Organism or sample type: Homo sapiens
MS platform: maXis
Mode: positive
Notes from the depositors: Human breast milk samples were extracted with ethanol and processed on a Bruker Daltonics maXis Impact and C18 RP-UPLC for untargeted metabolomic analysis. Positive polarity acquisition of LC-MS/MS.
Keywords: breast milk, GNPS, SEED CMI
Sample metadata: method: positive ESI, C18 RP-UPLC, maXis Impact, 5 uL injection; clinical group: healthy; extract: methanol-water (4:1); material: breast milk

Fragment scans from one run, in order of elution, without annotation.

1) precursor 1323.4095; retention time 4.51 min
<peaks>
138.056;16.1
197.127;23.6
325.185;18.0
366.137;21.2
396.223;18.5
424.260;16.5
495.290;33.4
608.380;26.4
721.460;20.5
1323.416;100.0
</peaks>

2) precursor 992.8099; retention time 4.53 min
<peaks>
169.135;99.6
183.150;57.5
197.129;100.0
205.116;61.5
211.145;53.4
280.164;54.6
325.188;60.7
509.307;54.8
603.850;69.6
608.374;62.2
</peaks>

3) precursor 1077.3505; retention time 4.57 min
<peaks>
169.133;58.7
183.149;65.2
205.121;88.2
226.118;91.7
426.236;84.0
438.247;75.0
572.333;100.0
572.830;69.2
729.406;77.4
862.482;80.7
</peaks>

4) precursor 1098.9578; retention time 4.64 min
<peaks>
197.127;62.3
204.086;52.8
211.145;58.5
226.118;100.0
280.163;62.9
300.170;71.9
354.175;66.0
453.246;55.8
468.262;69.8
862.471;62.8
</peaks>

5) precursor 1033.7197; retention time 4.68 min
<peaks>
183.148;50.6
211.145;30.1
226.120;100.0
226.154;31.1
233.130;30.2
323.168;30.1
354.178;58.6
453.247;33.4
889.509;30.9
890.022;46.9
</peaks>

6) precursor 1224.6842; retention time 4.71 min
<peaks>
183.149;62.2
185.128;100.0
211.142;47.9
226.120;81.9
226.157;43.3
282.181;36.2
323.172;57.3
354.175;60.1
453.247;41.5
784.954;50.6
</peaks>

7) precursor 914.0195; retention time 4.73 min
<peaks>
183.148;88.2
185.128;43.9
197.129;50.9
198.123;34.8
211.143;49.0
226.120;100.0
228.134;33.9
323.173;32.9
354.179;77.3
604.830;44.2
</peaks>

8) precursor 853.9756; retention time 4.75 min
<peaks>
110.072;48.3
169.133;44.7
183.149;38.3
197.127;61.1
211.144;54.9
217.134;100.0
226.118;79.7
245.131;43.8
339.201;38.4
507.223;51.4
</peaks>

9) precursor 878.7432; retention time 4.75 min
<peaks>
155.117;92.0
197.127;49.6
203.121;100.0
211.145;55.2
217.134;63.2
226.119;76.2
245.127;37.6
326.206;38.6
507.223;80.2
836.526;51.9
</peaks>

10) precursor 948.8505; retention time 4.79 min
<peaks>
183.149;39.9
211.143;51.3
226.119;50.6
268.130;80.3
286.140;100.0
371.228;35.5
381.213;62.2
399.223;47.3
507.222;42.9
948.852;41.8
</peaks>

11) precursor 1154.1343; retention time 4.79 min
<peaks>
183.149;45.3
211.142;52.4
226.118;100.0
227.120;27.5
245.126;35.3
261.126;29.8
268.169;35.3
340.164;33.0
410.238;75.3
578.308;25.2
</peaks>

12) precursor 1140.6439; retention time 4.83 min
<peaks>
183.150;49.5
211.146;31.0
226.118;100.0
323.172;33.7
354.175;28.0
355.235;33.1
436.255;43.7
511.287;49.7
624.370;57.9
1051.596;48.3
</peaks>

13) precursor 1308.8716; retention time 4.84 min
<peaks>
198.124;36.8
226.119;100.0
327.167;51.1
355.232;46.9
453.243;34.2
511.286;62.0
624.370;60.3
1051.595;62.2
1052.603;35.7
1143.644;58.7
</peaks>

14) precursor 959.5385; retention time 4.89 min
<peaks>
169.097;25.7
183.148;37.5
211.143;54.3
226.119;100.0
268.168;28.9
410.240;35.6
453.241;41.3
584.294;24.7
677.396;35.2
776.469;30.2
</peaks>

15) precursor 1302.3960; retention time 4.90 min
<peaks>
204.084;31.0
211.143;32.3
226.118;100.0
327.167;44.5
366.144;27.4
436.255;33.3
438.235;43.4
511.286;45.7
624.369;41.9
1051.604;27.3
</peaks>

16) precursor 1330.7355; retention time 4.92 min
<peaks>
138.054;34.4
183.147;51.7
204.085;57.9
211.144;54.8
226.120;100.0
268.164;36.0
366.137;55.1
367.239;45.3
436.253;47.8
473.235;33.0
</peaks>

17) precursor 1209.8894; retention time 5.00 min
<peaks>
183.148;61.7
198.124;23.4
211.145;51.9
226.118;100.0
323.172;22.3
410.239;22.9
436.254;39.8
453.245;27.4
473.241;22.0
511.287;27.1
</peaks>

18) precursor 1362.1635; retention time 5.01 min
<peaks>
183.148;42.4
211.144;32.0
226.118;100.0
323.171;27.0
367.238;29.1
410.239;41.0
436.260;29.6
453.240;24.1
624.362;25.8
1143.628;24.3
</peaks>

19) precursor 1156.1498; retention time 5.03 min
<peaks>
183.149;41.3
198.125;16.4
211.144;41.4
226.118;100.0
245.130;20.3
268.165;18.8
323.171;25.7
410.240;25.9
436.253;29.1
1143.646;16.2
</peaks>

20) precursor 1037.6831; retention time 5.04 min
<peaks>
183.148;57.8
198.125;19.1
211.144;42.7
217.134;20.1
226.117;100.0
245.128;20.0
323.170;21.7
354.178;18.6
410.238;26.6
436.253;29.7
</peaks>

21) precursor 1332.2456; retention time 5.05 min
<peaks>
183.148;15.5
211.143;18.2
226.119;72.2
227.120;15.1
323.175;12.7
345.176;100.0
408.259;13.5
436.253;35.2
555.308;24.4
780.420;28.8
</peaks>

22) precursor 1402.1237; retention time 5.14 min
<peaks>
183.148;32.3
197.129;24.2
211.145;34.7
226.118;100.0
436.255;69.3
470.245;28.9
511.287;29.1
598.306;26.6
624.371;40.3
1059.623;26.1
</peaks>

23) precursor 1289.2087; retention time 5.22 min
<peaks>
183.148;22.9
211.141;29.7
226.119;100.0
268.165;22.0
367.234;40.8
410.237;42.7
436.258;29.2
566.327;24.5
624.372;22.6
911.494;31.2
</peaks>

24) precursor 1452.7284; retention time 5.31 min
<peaks>
183.148;25.9
197.130;21.4
211.145;40.9
226.119;100.0
367.237;21.4
410.237;37.4
436.252;41.6
453.245;23.8
566.323;22.1
572.333;20.8
</peaks>

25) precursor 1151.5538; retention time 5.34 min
<peaks>
110.071;21.0
115.088;17.7
183.151;34.6
197.128;17.2
211.145;30.0
226.118;100.0
323.175;27.7
436.255;34.6
511.286;17.2
624.371;25.9
</peaks>

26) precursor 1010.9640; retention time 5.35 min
<peaks>
136.075;16.8
183.149;47.6
197.129;20.4
198.123;21.6
211.144;51.0
226.119;100.0
323.171;17.7
354.179;17.8
511.290;16.7
624.366;16.8
</peaks>

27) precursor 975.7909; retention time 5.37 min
<peaks>
169.135;31.8
183.149;83.5
198.124;23.7
211.144;33.9
226.119;100.0
268.164;21.7
323.174;29.7
436.255;24.4
470.245;20.7
697.363;23.1
</peaks>

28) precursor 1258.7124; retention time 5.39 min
<peaks>
183.150;43.7
197.127;23.6
211.143;48.4
226.119;100.0
268.163;37.3
323.169;32.6
410.239;34.1
436.259;42.7
511.285;22.2
862.476;25.4
</peaks>

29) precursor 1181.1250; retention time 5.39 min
<peaks>
183.150;34.8
198.123;24.8
211.142;29.4
226.119;100.0
268.169;24.7
282.182;21.5
323.169;28.2
410.239;27.4
436.257;58.2
1143.646;21.0
</peaks>

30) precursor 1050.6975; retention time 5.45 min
<peaks>
115.086;28.9
169.132;23.9
183.149;46.5
198.123;23.4
211.143;45.5
226.119;100.0
323.172;40.4
354.173;32.3
436.253;35.4
624.365;37.7
</peaks>
